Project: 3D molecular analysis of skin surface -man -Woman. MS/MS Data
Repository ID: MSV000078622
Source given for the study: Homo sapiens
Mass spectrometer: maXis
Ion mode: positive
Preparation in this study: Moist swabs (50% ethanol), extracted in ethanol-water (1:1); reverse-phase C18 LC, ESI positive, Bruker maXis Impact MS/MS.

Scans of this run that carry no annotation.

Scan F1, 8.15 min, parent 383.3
# +++ (over 33%)
341.2, 381.1, 381.3, 383.3
# ++ (8 to 33%)
235.7, 271.9, 321.2, 383.2

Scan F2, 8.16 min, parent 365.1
# +++ (over 33%)
365.1
# ++ (8 to 33%)
195.7, 226.9, 251.7, 285.7, 300.9, 329.3, 363.3, 364.9, 365.3
# + (up to 8%)
78.2, 102.5, 363.2

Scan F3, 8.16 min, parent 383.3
# +++ (over 33%)
184.9, 225.1, 273.2, 274.2, 278.5, 317.1, 334.8, 338.3, 345.2, 360.5, 364.3, 381.1, 381.2, 381.3, 383.1, 383.2, 383.3
# ++ (8 to 33%)
173.1, 176.6, 203.9, 271.0, 274.3, 353.5, 380.8

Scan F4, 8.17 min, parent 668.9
# +++ (over 33%)
133.1, 311.3, 666.6, 668.6
# ++ (8 to 33%)
118.9, 140.7, 162.1, 198.1, 212.7, 213.8, 226.6, 262.7, 277.0, 283.3, 303.1, 312.3, 336.3, 337.1, 366.9, 463.2, 468.9, 485.9, 536.0, 559.1, 582.3, 589.4, 636.9, 665.4

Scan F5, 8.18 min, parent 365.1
# +++ (over 33%)
365.1
# ++ (8 to 33%)
86.0, 97.6, 123.1, 135.0, 159.0, 181.9, 210.1, 211.0, 226.9, 234.0, 272.5, 279.5, 299.3, 299.7, 348.3, 349.2, 363.1, 363.2, 365.1
# + (up to 8%)
130.3, 149.7, 182.1, 292.0, 364.9

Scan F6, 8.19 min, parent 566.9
# +++ (over 33%)
174.5, 180.6, 227.0, 362.9, 388.8, 428.2, 430.9, 501.4, 551.4
# ++ (8 to 33%)
209.6, 295.9, 365.3, 366.0, 493.0, 499.2, 561.1, 564.4, 565.2
# + (up to 8%)
148.1, 181.2, 231.7, 315.6

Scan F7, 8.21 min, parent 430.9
# +++ (over 33%)
160.7, 227.0, 294.9, 431.3
# ++ (8 to 33%)
110.4, 118.6, 159.0, 210.6, 245.0, 252.6, 263.2, 274.8, 283.0, 294.2, 327.8, 333.2, 353.3, 357.1, 359.6, 362.9, 363.0, 363.9, 428.3, 429.1, 429.3, 430.8, 430.9
# + (up to 8%)
227.0

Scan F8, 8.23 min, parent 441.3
# +++ (over 33%)
441.3
# ++ (8 to 33%)
93.9, 109.8, 166.0, 303.4, 355.9, 387.1, 424.4, 439.3
# + (up to 8%)
441.6

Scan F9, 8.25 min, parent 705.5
# +++ (over 33%)
566.9, 705.5
# ++ (8 to 33%)
148.1, 149.6, 227.0, 306.9, 362.3, 363.4, 365.1, 391.4, 420.8, 430.9, 432.9, 455.2, 456.2, 498.8, 498.9, 537.3, 540.9, 569.7, 580.0, 604.4, 626.3, 678.1, 691.6, 702.9, 705.2, 705.6

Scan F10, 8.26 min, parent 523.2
# +++ (over 33%)
455.2, 456.3, 474.3, 523.4
# ++ (8 to 33%)
178.2, 209.2, 271.3, 284.0, 298.3, 306.9, 332.9, 457.2, 458.8, 521.3, 521.3, 523.2, 523.6
# + (up to 8%)
512.8

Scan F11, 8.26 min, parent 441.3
# +++ (over 33%)
441.3
# ++ (8 to 33%)
296.8, 317.8, 363.1, 438.2, 441.4
# + (up to 8%)
91.9, 140.8, 293.0, 437.5, 439.4

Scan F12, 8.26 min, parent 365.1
# +++ (over 33%)
365.1
# ++ (8 to 33%)
96.2, 107.6, 159.0, 292.0, 318.0, 327.2, 363.2, 363.2, 365.1, 365.2, 365.3, 365.4
# + (up to 8%)
84.1, 226.9, 227.2, 236.9, 327.5, 348.3

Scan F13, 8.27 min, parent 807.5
# +++ (over 33%)
159.0, 227.0, 288.9, 383.2, 437.2, 455.2, 671.9, 771.5, 807.5
# ++ (8 to 33%)
113.6, 301.3, 340.1, 425.3, 455.3, 498.9, 499.9, 561.0, 566.9, 604.9, 614.1, 653.2, 707.4, 709.9, 730.7, 738.8, 770.9, 805.4, 805.9

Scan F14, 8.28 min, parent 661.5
# +++ (over 33%)
661.5
# ++ (8 to 33%)
74.9, 119.7, 184.9, 216.1, 221.8, 236.2, 349.3, 352.9, 354.8, 406.3, 455.0, 455.2, 458.8, 465.1, 523.2, 529.0, 530.3, 535.2, 570.9, 591.2, 591.2, 615.6, 625.4, 646.6, 659.4, 661.6
# + (up to 8%)
523.9

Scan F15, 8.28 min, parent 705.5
# +++ (over 33%)
162.9, 189.6, 226.9, 227.0, 270.9, 295.0, 310.9, 351.2, 362.8, 365.1, 393.3, 430.9, 432.9, 447.9, 455.2, 498.9, 518.7, 587.4, 701.5, 702.4, 705.5
# ++ (8 to 33%)
159.0, 362.9, 363.9, 367.1, 499.4, 572.0, 666.8

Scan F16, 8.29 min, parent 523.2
# +++ (over 33%)
455.2
# ++ (8 to 33%)
93.8, 149.3, 155.0, 184.9, 299.3, 319.9, 346.9, 388.9, 422.2, 456.2, 456.7, 457.2, 463.0, 523.3, 523.6
# + (up to 8%)
149.4, 521.3

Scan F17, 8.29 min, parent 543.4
# +++ (over 33%)
103.7, 207.0, 224.9, 227.0, 235.1, 327.2, 467.2, 540.8, 541.3, 541.3, 543.4
# ++ (8 to 33%)
144.3, 158.3, 226.9, 263.2, 296.7, 312.8, 404.9, 415.1, 461.1, 487.4, 504.8, 515.5, 540.4
# + (up to 8%)
266.4, 494.1

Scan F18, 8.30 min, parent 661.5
# +++ (over 33%)
661.5
# ++ (8 to 33%)
174.6, 184.9, 184.9, 199.4, 222.9, 242.9, 255.3, 331.2, 388.9, 455.1, 455.2, 461.9, 469.2, 491.0, 523.2, 524.8, 526.9, 539.1, 595.8, 617.4, 650.8, 658.4
# + (up to 8%)
455.6, 457.3, 528.0, 594.2, 615.3

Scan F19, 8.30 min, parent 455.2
# +++ (over 33%)
455.2
# ++ (8 to 33%)
75.0, 137.1, 149.1, 211.8, 308.2, 452.3, 455.1
# + (up to 8%)
84.3, 170.7, 170.8, 188.6, 254.9, 323.0, 387.9, 422.2, 434.9, 453.4, 455.3

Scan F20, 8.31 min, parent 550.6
# +++ (over 33%)
550.6
# ++ (8 to 33%)
104.3, 134.8, 200.9, 235.1, 337.1, 390.2, 405.9, 518.8, 533.7, 538.5, 540.5, 541.0, 547.4, 548.2, 548.3, 548.4, 550.4

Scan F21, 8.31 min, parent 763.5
# +++ (over 33%)
227.0, 288.9, 763.5
# ++ (8 to 33%)
87.4, 362.9, 363.4, 365.1, 408.3, 431.9, 445.0, 459.9, 492.5, 505.0, 505.4, 559.9, 617.4, 624.9, 625.8, 670.9, 683.2, 697.8, 718.8, 749.7, 759.6, 760.8, 761.6, 761.9, 763.8

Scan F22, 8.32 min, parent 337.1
# +++ (over 33%)
337.1
# ++ (8 to 33%)
131.1, 137.1, 159.8, 240.2, 242.3, 254.2, 271.0, 283.7, 301.3, 312.0, 319.3, 321.3, 335.2, 335.2
# + (up to 8%)
145.0

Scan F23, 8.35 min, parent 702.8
# +++ (over 33%)
227.0, 340.1, 356.0, 362.9, 363.0, 365.1, 367.1, 430.9, 469.0, 499.9, 634.9
# ++ (8 to 33%)
100.4, 159.0, 205.4, 228.0, 323.2, 363.1, 363.5, 364.2, 431.9, 496.9, 498.9, 502.8, 566.9, 567.9, 699.7, 700.5, 702.9

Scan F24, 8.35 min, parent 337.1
# +++ (over 33%)
337.1
# ++ (8 to 33%)
75.5, 99.1, 103.8, 119.1, 156.1, 161.3, 179.7, 291.1, 294.2, 302.3, 322.3, 324.0, 329.2, 335.2, 335.3, 337.0, 337.3
# + (up to 8%)
135.8, 240.2, 250.5, 252.8, 333.9, 337.2, 337.3

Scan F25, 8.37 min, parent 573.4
# +++ (over 33%)
573.4
# ++ (8 to 33%)
181.0, 227.0, 242.9, 367.7, 368.6, 438.3, 503.3, 505.0, 554.9
# + (up to 8%)
215.1, 388.9, 436.4, 566.5, 567.7

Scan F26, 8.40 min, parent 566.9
# +++ (over 33%)
226.9, 499.3
# ++ (8 to 33%)
185.6, 216.9, 227.0, 294.9, 362.9, 372.3, 420.9, 430.9, 431.9, 432.9, 493.4, 500.3, 500.3, 501.3, 502.3, 538.4, 551.4, 565.3, 566.9, 567.1
# + (up to 8%)
292.2, 316.3, 492.5, 500.1, 500.5, 564.8

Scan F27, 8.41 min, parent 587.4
# +++ (over 33%)
587.4
# ++ (8 to 33%)
80.4, 82.0, 95.8, 184.9, 234.4, 298.4, 311.3, 396.9, 405.9, 479.7, 518.4, 555.4, 585.0, 585.5, 585.5, 587.6
# + (up to 8%)
106.5

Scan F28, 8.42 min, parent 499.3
# +++ (over 33%)
499.3
# ++ (8 to 33%)
227.0
# + (up to 8%)
109.3, 110.0, 111.6, 142.9, 144.9, 179.0, 185.0, 221.2, 230.9, 283.0, 315.0, 318.9, 320.9, 321.2, 348.3, 362.9, 377.9, 410.3, 411.6, 415.9, 419.4, 428.2, 442.2, 496.6, 496.8, 499.4

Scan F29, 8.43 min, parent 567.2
# +++ (over 33%)
226.9, 294.9, 499.3
# ++ (8 to 33%)
142.9, 146.5, 224.6, 228.0, 245.1, 250.9, 269.2, 295.9, 296.2, 306.9, 354.3, 362.9, 363.9, 365.1, 377.2, 419.3, 430.9, 498.9, 500.2, 500.3, 502.3, 505.5, 518.0, 542.6, 566.9

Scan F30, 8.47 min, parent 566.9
# +++ (over 33%)
159.0, 172.7, 227.0, 236.1, 338.1, 349.5, 362.9, 430.9, 431.9, 499.3
# ++ (8 to 33%)
96.1, 136.0, 190.1, 228.0, 229.5, 354.3, 364.9, 471.2, 475.6, 499.5, 500.3, 500.3, 501.3, 520.4, 563.3, 563.5, 566.9, 567.3

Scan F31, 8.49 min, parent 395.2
# +++ (over 33%)
81.3, 113.0, 125.8, 160.0, 187.0, 218.1, 285.1, 328.2, 329.3, 353.3, 369.9, 393.3, 395.2, 395.3
# ++ (8 to 33%)
130.1, 168.0, 394.8

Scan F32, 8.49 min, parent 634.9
# +++ (over 33%)
159.0, 226.9, 275.1, 362.9, 430.9, 498.9, 499.3, 500.3, 566.9, 612.3, 631.4, 632.4
# ++ (8 to 33%)
130.3, 226.9, 229.0, 293.9, 306.1, 343.2, 353.3, 360.3, 365.1, 432.9, 499.9, 499.9, 500.9, 501.3, 580.8, 633.1

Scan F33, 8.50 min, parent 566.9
# +++ (over 33%)
159.0, 227.0, 272.8, 362.9, 430.9, 499.3, 499.3
# ++ (8 to 33%)
224.1, 316.9, 337.1, 351.2, 363.9, 365.1, 433.8, 486.4, 496.1, 496.9, 497.6, 498.9, 499.9, 500.3, 508.2, 523.2, 528.4, 537.4, 553.5, 565.2, 567.3

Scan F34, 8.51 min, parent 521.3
# +++ (over 33%)
441.4
# ++ (8 to 33%)
190.9, 241.3, 262.8, 263.1, 270.3, 279.8, 312.7, 316.8, 337.1, 405.2, 406.3, 439.4, 442.4, 443.4, 487.3, 519.6, 521.1, 521.3, 521.5
# + (up to 8%)
298.4, 361.7, 434.5, 442.2, 443.9

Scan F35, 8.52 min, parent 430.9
# +++ (over 33%)
226.9
# ++ (8 to 33%)
159.0, 184.9, 206.2, 227.9, 289.8, 294.9, 320.9, 321.2, 341.5, 362.9, 362.9, 365.2, 408.6, 428.7, 429.3
# + (up to 8%)
277.9, 431.3

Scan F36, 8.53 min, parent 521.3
# +++ (over 33%)
184.9, 441.4, 442.4
# ++ (8 to 33%)
79.2, 202.9, 205.2, 227.0, 280.4, 298.3, 299.4, 320.9, 367.3, 388.8, 389.2, 432.3, 439.4, 442.6, 443.3, 444.0, 456.8, 479.4, 519.3, 521.3
# + (up to 8%)
441.4, 441.5

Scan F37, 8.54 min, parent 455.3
# +++ (over 33%)
455.3
# ++ (8 to 33%)
124.6, 132.2, 140.6, 251.1, 252.9, 320.9, 375.3, 423.4, 452.4, 455.2
# + (up to 8%)
376.4, 441.7

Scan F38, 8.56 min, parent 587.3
# +++ (over 33%)
587.3
# ++ (8 to 33%)
142.9, 200.9, 227.0, 244.9, 337.7, 488.2, 492.4, 563.1, 577.0, 584.5, 585.4, 587.1, 587.4, 587.5
# + (up to 8%)
195.1, 294.9, 306.2, 314.1, 361.2, 380.1, 430.9, 483.4, 496.8, 499.8, 508.4, 517.4, 545.3

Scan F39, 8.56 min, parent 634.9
# +++ (over 33%)
157.3, 226.9, 295.1, 362.9, 430.9, 498.9, 631.4, 632.4, 633.2
# ++ (8 to 33%)
121.0, 172.7, 184.6, 226.3, 263.1, 365.1, 432.9, 498.8, 499.2, 499.9, 517.5, 550.5, 584.9, 605.1, 607.1, 631.4, 631.5, 632.4, 635.3

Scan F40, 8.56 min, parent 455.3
# +++ (over 33%)
133.1, 184.9, 252.9, 274.4, 318.9, 320.0, 371.2, 375.4, 440.5, 453.3, 455.2, 455.2, 455.3
# ++ (8 to 33%)
387.2, 416.7, 450.1, 453.3

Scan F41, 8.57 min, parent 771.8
# +++ (over 33%)
159.0, 227.0, 362.9, 430.9, 702.9
# ++ (8 to 33%)
281.2, 294.9, 295.9, 298.9, 311.6, 317.9, 441.2, 477.3, 500.3, 566.8, 589.7, 592.4, 627.9, 634.9, 634.9, 669.2, 677.1, 703.2, 735.9, 745.8, 767.9, 770.2, 772.0

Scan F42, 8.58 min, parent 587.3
# +++ (over 33%)
587.3
# ++ (8 to 33%)
141.9, 307.2, 362.9, 508.4, 587.4
# + (up to 8%)
142.9, 185.4, 195.1, 222.0, 222.1, 226.1, 375.3, 395.3, 439.3, 483.4, 486.4, 507.3, 520.2, 530.1, 540.9, 545.3, 552.4, 584.5, 584.9, 585.3, 587.3, 587.6

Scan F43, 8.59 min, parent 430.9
# +++ (over 33%)
113.3, 159.0, 205.1, 227.0, 277.1, 294.9, 392.4, 429.3
# ++ (8 to 33%)
227.1, 227.4, 229.4, 294.9, 365.1, 388.9, 428.2, 428.3

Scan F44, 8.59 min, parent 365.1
# +++ (over 33%)
365.1
# ++ (8 to 33%)
159.0, 184.2, 193.1, 226.9, 243.1, 250.9, 296.4, 337.7, 359.4, 363.2, 363.3, 365.2, 365.2, 365.3
# + (up to 8%)
227.4, 363.2, 365.4, 365.5

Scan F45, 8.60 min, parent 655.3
# +++ (over 33%)
338.1, 587.3, 588.3, 606.4, 608.9, 620.4, 649.0, 652.2
# ++ (8 to 33%)
199.0, 227.1, 230.9, 269.9, 313.0, 313.2, 388.9, 488.2, 528.4, 540.1, 567.6, 587.2, 589.4, 592.9, 651.1, 651.7, 652.1, 653.1, 655.4, 655.6

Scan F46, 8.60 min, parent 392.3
# +++ (over 33%)
392.3
# + (up to 8%)
94.8, 134.3, 134.8, 137.1, 155.5, 156.9, 156.9, 162.9, 166.7, 191.1, 225.1, 226.9, 248.0, 249.2, 255.7, 280.2, 280.2, 307.8, 319.6, 344.8, 353.3, 369.5, 378.5, 380.0, 380.4, 392.2, 392.3

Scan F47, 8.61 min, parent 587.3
# +++ (over 33%)
587.3
# ++ (8 to 33%)
141.9, 142.9, 146.8, 193.0, 219.1, 221.1, 265.1, 265.2, 284.2, 323.8, 332.9, 337.9, 375.3, 383.0, 419.3, 425.4, 439.3, 449.1, 464.3, 467.2, 467.4, 473.3, 489.9, 507.4, 510.4, 540.3, 587.1

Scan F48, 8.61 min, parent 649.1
# +++ (over 33%)
89.0, 107.0, 227.0, 242.8, 244.2, 277.2, 362.9, 374.9, 387.3, 392.3, 438.8, 442.9, 445.9, 446.9, 528.4, 560.8, 561.3, 568.5, 573.4, 613.3, 645.6, 646.4, 647.3, 647.4, 649.1, 649.3
# ++ (8 to 33%)
430.9, 588.3

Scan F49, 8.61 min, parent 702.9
# +++ (over 33%)
103.3, 337.1, 362.9, 430.9
# ++ (8 to 33%)
159.0, 163.0, 228.8, 263.9, 294.9, 297.9, 301.2, 338.1, 363.9, 393.9, 431.9, 465.2, 498.9, 512.4, 544.3, 601.2, 603.3, 631.3, 631.4, 632.3, 632.4, 635.3, 657.9, 700.5

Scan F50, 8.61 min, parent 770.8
# +++ (over 33%)
227.0
# ++ (8 to 33%)
159.0, 227.9, 281.9, 287.1, 294.9, 358.3, 362.9, 401.9, 430.9, 431.9, 432.9, 498.9, 634.9, 656.7, 675.4, 702.9, 722.8, 724.8, 730.8, 750.5, 766.5, 766.5, 768.0, 768.9, 769.0, 770.9, 771.1

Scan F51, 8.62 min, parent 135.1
# +++ (over 33%)
107.2, 107.8, 109.8, 120.0, 121.1, 124.1, 135.0, 135.1
